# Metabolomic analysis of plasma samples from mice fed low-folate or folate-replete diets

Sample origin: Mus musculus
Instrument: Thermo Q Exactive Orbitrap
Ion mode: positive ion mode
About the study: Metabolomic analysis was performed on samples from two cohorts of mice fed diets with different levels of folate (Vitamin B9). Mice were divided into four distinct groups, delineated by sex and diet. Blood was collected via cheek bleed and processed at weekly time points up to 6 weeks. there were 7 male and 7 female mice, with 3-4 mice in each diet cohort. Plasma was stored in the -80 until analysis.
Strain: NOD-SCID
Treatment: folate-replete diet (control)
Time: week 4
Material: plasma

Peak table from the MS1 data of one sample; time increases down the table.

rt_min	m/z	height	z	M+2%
27.60	1075.814	1.4e5	-	-
27.60	1045.474	1.4e5	-	-
27.61	1035.277	1.2e5	-	-
27.61	1032.007	9.7e4	-	-
27.61	1046.901	1.3e5	-	-
27.61	1074.737	8.6e4	-	-
27.61	1094.490	8.2e4	-	-
27.61	1040.137	8.2e4	-	-
27.61	1074.667	8.0e4	-	-
27.62	1035.168	1.1e5	-	-
27.62	1033.113	9.2e4	-	-
27.63	1042.149	1.3e5	-	-
27.63	1070.272	1.2e5	-	-
27.63	1067.068	1.2e5	-	-
27.64	1064.536	1.3e5	-	-
27.64	1074.818	1.2e5	-	-
27.64	1081.903	1.1e5	-	-
27.64	1042.218	9.6e4	-	-
27.64	1061.842	7.8e4	-	-
27.64	1067.302	7.4e4	-	-
27.64	1083.645	7.2e4	-	-
27.65	1061.918	1.4e5	-	-
27.65	1053.523	9.4e4	-	-
27.65	1096.463	9.3e4	-	-
27.65	1042.763	7.3e4	-	-
27.65	1089.907	1.2e5	-	-
27.65	1072.086	1.2e5	-	-
27.65	1060.679	8.5e4	-	-
27.65	1021.900	7.4e4	-	-
27.66	1070.909	8.3e4	-	-
27.67	1062.274	1.0e5	-	-
27.67	1055.547	7.6e4	-	-
27.68	1074.744	1.0e5	-	-
27.72	1091.282	9.6e4	-	-
27.72	1049.251	8.2e4	-	-
27.74	1050.396	8.2e4	-	-
27.76	1091.905	8.3e4	-	-
27.93	1091.289	7.3e4	-	-
